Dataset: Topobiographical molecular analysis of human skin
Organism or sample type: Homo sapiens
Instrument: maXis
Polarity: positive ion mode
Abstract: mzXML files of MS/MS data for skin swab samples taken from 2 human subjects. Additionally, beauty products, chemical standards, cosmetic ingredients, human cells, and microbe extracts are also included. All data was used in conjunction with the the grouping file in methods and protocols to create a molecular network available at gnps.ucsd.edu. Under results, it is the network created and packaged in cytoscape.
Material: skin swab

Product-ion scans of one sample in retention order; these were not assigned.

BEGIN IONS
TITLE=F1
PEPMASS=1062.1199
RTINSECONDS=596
98.0705 79
112.0851 308
113.0916 41
138.0856 54
141.1122 999
142.1149 151
273.1571 39
283.0802 39
347.1773 39
362.8951 39
411.8253 41
422.8317 41
428.1301 39
447.2496 39
464.1446 54
566.0117 39
588.3885 41
875.6968 46
878.5054 50
887.6926 50
917.4064 46
937.0513 66
1040.8585 39
END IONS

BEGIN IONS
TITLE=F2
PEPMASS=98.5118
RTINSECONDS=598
90.0058 851
91.0038 740
95.9530 999
END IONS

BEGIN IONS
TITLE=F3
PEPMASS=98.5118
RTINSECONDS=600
90.0088 884
92.0021 768
95.9529 999
END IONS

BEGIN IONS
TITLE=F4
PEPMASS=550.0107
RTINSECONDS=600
115.9591 287
133.9701 86
155.9794 56
184.9521 63
330.9712 68
337.0864 75
420.2922 63
467.4867 65
469.4446 61
507.5031 61
508.9756 107
517.9778 119
525.9884 72
526.9918 871
527.4916 296
527.9844 196
530.0037 96
530.5060 65
533.9961 58
536.9944 93
537.5003 145
538.4973 999
538.5591 58
539.0000 233
539.5021 296
540.0034 131
540.4868 68
545.9489 96
END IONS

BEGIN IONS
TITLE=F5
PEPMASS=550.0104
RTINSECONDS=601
115.9586 238
133.9697 54
337.1013 84
411.9462 54
414.2981 60
443.2264 56
508.9816 71
517.9898 56
525.9922 236
526.4928 94
526.9903 999
527.4930 261
527.5432 56
528.0002 111
528.9734 58
529.4951 56
537.0018 92
537.4913 88
537.9979 79
538.5001 962
539.0015 296
539.5040 191
540.0061 84
545.5090 90
545.9775 71
547.0452 75
548.0687 60
550.0103 146
END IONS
